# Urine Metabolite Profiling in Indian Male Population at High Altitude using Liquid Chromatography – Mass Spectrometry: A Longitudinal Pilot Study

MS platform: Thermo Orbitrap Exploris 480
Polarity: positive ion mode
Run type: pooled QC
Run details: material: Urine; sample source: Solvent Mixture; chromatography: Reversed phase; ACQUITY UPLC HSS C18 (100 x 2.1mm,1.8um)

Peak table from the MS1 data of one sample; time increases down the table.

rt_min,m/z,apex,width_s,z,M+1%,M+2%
5.43,197.1287,4.2e6,7,-,-,-
5.43,169.0862,3.5e6,13,-,-,-
5.43,324.1811,3.2e6,5,-,-,-
5.43,452.1592,2.7e6,4,-,-,-
5.43,480.2559,2.5e6,4,-,-,-
5.44,314.1967,1.7e7,4,1,15,-
5.44,147.0806,4.3e6,5,-,-,-
5.44,371.2281,3.1e6,4,-,-,-
5.44,158.1178,2.3e6,6,-,-,-
5.44,390.1223,2.3e6,4,-,-,-
5.44,191.1434,2.1e6,5,-,-,-
5.46,310.1654,6.6e6,5,-,-,-
5.46,285.1337,3.6e6,10,-,-,-
5.46,287.1495,3.5e6,10,-,-,-
5.46,323.1542,3.3e6,5,-,-,-
5.46,304.1219,3.0e6,8,-,-,-
5.46,261.1338,2.9e6,5,-,-,-
5.46,166.0865,2.4e6,7,-,-,-
5.48,340.1761,1.6e7,5,-,-,-
5.48,274.1113,1.3e7,5,-,-,-
5.48,225.1125,7.3e6,7,1,15,-
5.48,423.1804,6.9e6,5,1,25,-
5.48,346.1978,4.9e6,8,-,-,-
5.48,199.0968,4.7e6,8,-,-,-
5.48,293.1172,4.3e6,4,-,-,-
5.48,320.1245,4.0e6,6,-,-,-
5.48,428.1957,3.5e6,5,-,-,-
5.48,440.1924,3.1e6,4,-,-,-
5.48,172.0971,2.8e6,6,-,-,-
5.48,393.1588,2.6e6,5,-,-,-
5.48,376.1610,2.4e6,6,-,-,-
5.48,345.1551,2.2e6,6,-,-,-
5.48,283.1158,2.1e6,6,-,-,-
5.49,330.2281,1.4e7,5,1,19,-
5.49,269.1500,8.2e6,4,-,-,-
5.49,304.1396,6.2e6,4,-,-,-
5.49,348.2387,5.5e6,5,-,-,-
5.49,155.0705,4.6e6,5,-,-,-
5.49,608.3135,4.1e6,4,-,-,-
5.49,163.0393,3.7e6,4,-,-,-
5.49,267.1808,3.0e6,6,-,-,-
5.49,265.1111,2.4e6,4,-,-,-
5.49,279.1344,2.1e6,5,-,-,-
5.51,228.1599,1.6e7,5,-,-,-
5.51,284.0956,1.5e7,5,1,12,-
5.51,210.1492,7.0e6,5,-,-,-
5.51,339.0508,5.6e6,5,-,-,-
5.51,149.0235,4.0e6,8,-,-,-
5.51,315.1556,3.7e6,5,-,-,-
5.51,218.1754,3.6e6,4,-,-,-
5.51,402.1403,3.4e6,5,-,-,-
5.51,209.0812,3.2e6,5,-,-,-
5.51,220.0972,2.9e6,5,-,-,-
5.51,385.1138,2.5e6,4,-,-,-
5.51,366.1766,2.3e6,7,-,-,-
5.53,402.2343,1.8e7,4,1,18,-
5.53,374.1454,1.5e7,5,1,18,-
5.53,377.1463,9.4e6,9,1,22,-
5.53,189.1277,7.6e6,6,1,10,-
5.53,231.1132,7.3e6,4,-,-,-
5.53,163.0756,6.4e6,8,-,-,-
5.53,418.2081,6.4e6,5,-,-,-
5.53,245.1864,5.8e6,8,-,-,-
5.53,461.2139,4.2e6,4,-,-,-
5.53,339.1081,3.5e6,5,-,-,-
5.53,306.1376,3.4e6,9,-,-,-
5.53,379.1008,3.2e6,5,-,-,-
5.53,327.1921,2.3e6,4,-,-,-
5.53,226.0900,2.3e6,6,-,-,-
5.53,167.0705,2.1e6,12,-,-,-
5.53,367.1394,2.1e6,11,-,-,-
5.53,410.1931,2.0e6,7,-,-,-
5.54,287.1607,1.4e7,5,1,13,9
5.54,169.1702,9.2e6,5,-,-,-
5.54,121.0286,8.3e6,5,-,-,-
5.54,418.1718,4.5e6,5,-,-,-
5.54,250.1113,4.1e6,8,-,-,-
5.54,390.1953,3.6e6,5,-,-,-
5.54,196.0608,3.2e6,6,-,-,-
5.54,550.2327,2.7e6,4,-,-,-
5.54,202.1077,2.3e6,4,-,-,-
5.54,232.1006,2.3e6,5,-,-,-
5.54,398.2028,2.1e6,5,-,-,-
5.56,290.1967,7.5e6,6,1,13,-
5.56,161.0964,5.5e6,8,-,-,-
5.56,378.1767,5.2e6,8,1,17,-
5.56,383.1708,4.5e6,6,1,22,-
5.56,423.1635,4.0e6,5,-,-,-
5.56,324.1811,3.8e6,5,-,-,-
5.56,316.1760,3.6e6,4,-,-,-
5.56,362.2180,3.5e6,5,-,-,-
5.56,262.1290,3.5e6,4,-,-,-
5.57,339.1669,8.2e6,5,-,-,-
5.57,149.0963,7.7e6,6,1,11,-
5.57,208.1417,6.9e6,5,-,-,-
5.57,622.2924,5.6e6,4,-,-,-
5.57,341.1349,3.3e6,4,-,-,-
5.57,244.0972,2.9e6,4,-,-,-
5.57,379.1606,2.7e6,6,-,-,-
5.57,163.1120,2.7e6,7,-,-,-
5.57,326.1716,2.6e6,8,-,-,-
5.57,335.1707,2.6e6,5,-,-,-
5.57,201.1124,2.1e6,5,-,-,-
5.57,183.0654,2.0e6,4,-,-,-
5.59,344.1710,1.2e7,6,1,14,-
5.59,328.1032,1.2e7,4,-,-,-
5.59,388.1246,1.2e7,5,1,18,-
5.59,152.0708,9.9e6,7,1,7,-
5.59,194.0815,9.0e6,6,-,-,-
5.59,119.0493,7.5e6,6,-,-,-
5.59,185.1175,7.0e6,7,-,-,-
5.59,368.1558,6.8e6,6,-,-,-
5.59,260.0592,4.7e6,5,-,-,-
5.59,458.5782,4.5e6,3,3,68,-
5.59,431.1305,4.2e6,4,-,-,-
5.59,304.1218,4.2e6,5,-,-,-
5.59,277.1187,4.1e6,5,-,-,-
5.59,195.0655,4.1e6,8,-,-,-
5.59,251.0853,4.1e6,4,-,-,-
5.59,294.1454,3.5e6,5,-,-,-
5.59,249.1160,3.2e6,5,-,-,-
5.59,234.0587,2.6e6,4,-,-,-
5.59,332.1532,2.4e6,9,1,35,-
5.59,316.1583,2.1e6,13,-,-,-
5.61,116.0708,1.5e7,5,-,-,-
5.61,374.2003,1.2e7,4,1,24,-
5.61,347.1243,1.2e7,4,1,34,-
5.61,346.2230,1.2e7,10,1,16,-
5.61,200.1073,6.0e6,4,-,-,-
5.61,241.1075,5.5e6,6,-,-,-
5.61,235.1697,5.2e6,4,-,-,-
5.61,217.1590,4.2e6,4,-,-,-
5.61,247.1116,3.9e6,5,-,-,-
5.61,360.2024,3.4e6,5,-,-,-
5.61,276.1446,3.2e6,8,-,-,-
5.61,325.1399,3.2e6,5,-,-,-
5.61,356.1896,2.9e6,4,-,-,-
5.61,259.1181,2.7e6,18,-,-,-
5.61,395.1570,2.5e6,3,-,-,-
5.61,333.1482,2.2e6,4,-,-,-
5.61,205.0863,2.1e6,21,-,-,-
5.61,554.2239,2.1e6,5,-,-,-
5.62,416.2135,1.4e7,4,1,19,-
5.62,462.2344,8.7e6,5,-,-,-
5.62,427.1971,8.0e6,5,-,-,-
5.62,420.1510,7.9e6,5,-,-,-
5.62,248.1649,7.7e6,4,-,-,-
5.62,233.1540,4.9e6,5,-,-,-
5.62,390.1766,4.9e6,5,-,-,-
5.62,186.0552,4.3e6,5,-,-,-
5.62,320.1168,3.8e6,6,-,-,-
5.62,119.0857,3.5e6,7,-,-,-
5.62,195.1019,3.3e6,6,-,-,-
5.62,421.1691,2.8e6,5,-,-,-
5.62,325.1763,2.1e6,4,-,-,-
5.62,305.1600,2.1e6,5,-,-,-
5.64,404.1560,1.1e7,5,-,-,-
5.64,239.1394,7.4e6,8,1,16,-
5.64,420.1873,7.2e6,12,1,20,-
5.64,145.0286,6.1e6,5,-,-,-
5.64,147.0807,5.3e6,5,-,-,-
5.64,222.1128,4.3e6,5,-,-,-
5.64,358.1503,4.1e6,8,1,21,-
5.64,195.1131,3.3e6,5,-,-,-
5.64,565.2008,3.2e6,4,-,-,-
5.64,403.1608,3.2e6,6,-,-,-
5.64,286.1653,2.3e6,7,-,-,-
5.64,417.1512,2.1e6,5,-,-,-
5.65,304.2124,1.5e7,5,1,15,-
5.65,416.1560,1.2e7,4,1,19,-
5.65,459.1619,6.6e6,4,-,-,-
5.65,362.2180,3.8e6,4,-,-,-
5.65,394.1716,3.7e6,9,-,-,-
5.65,312.1810,3.2e6,8,-,-,-
5.67,390.1403,1.9e7,5,1,17,-
5.67,245.1500,1.7e7,5,-,-,-
5.67,317.1713,1.5e7,5,1,16,-
5.67,160.1335,1.1e7,4,-,-,-
5.67,403.1971,7.6e6,5,1,26,-
5.67,322.1325,6.4e6,5,-,-,-
5.67,346.1979,6.0e6,5,-,-,-
5.67,197.0812,4.8e6,5,-,-,-
5.67,114.1279,4.2e6,4,-,-,-
5.67,297.1813,4.2e6,4,-,-,-
5.67,433.1461,3.7e6,5,-,-,-
5.67,179.0706,3.3e6,6,-,-,-
5.67,141.0912,2.6e6,5,-,-,-
5.67,352.1609,2.5e6,11,-,-,-
5.69,350.0877,7.3e6,7,1,15,-
5.69,329.1713,4.1e6,5,1,26,-
5.69,280.1548,4.1e6,4,-,-,-
5.69,341.2441,3.0e6,4,-,-,-
5.69,461.1427,2.3e6,5,-,-,-
5.70,301.0858,1.1e7,5,1,14,-
5.70,174.1127,6.7e6,5,-,-,-
5.70,251.1395,6.3e6,5,-,-,-
5.70,128.1072,5.7e6,5,-,-,-
5.70,267.1345,5.6e6,5,-,-,-
5.70,327.1556,5.3e6,5,-,-,-
5.70,300.1811,4.1e6,6,-,-,-
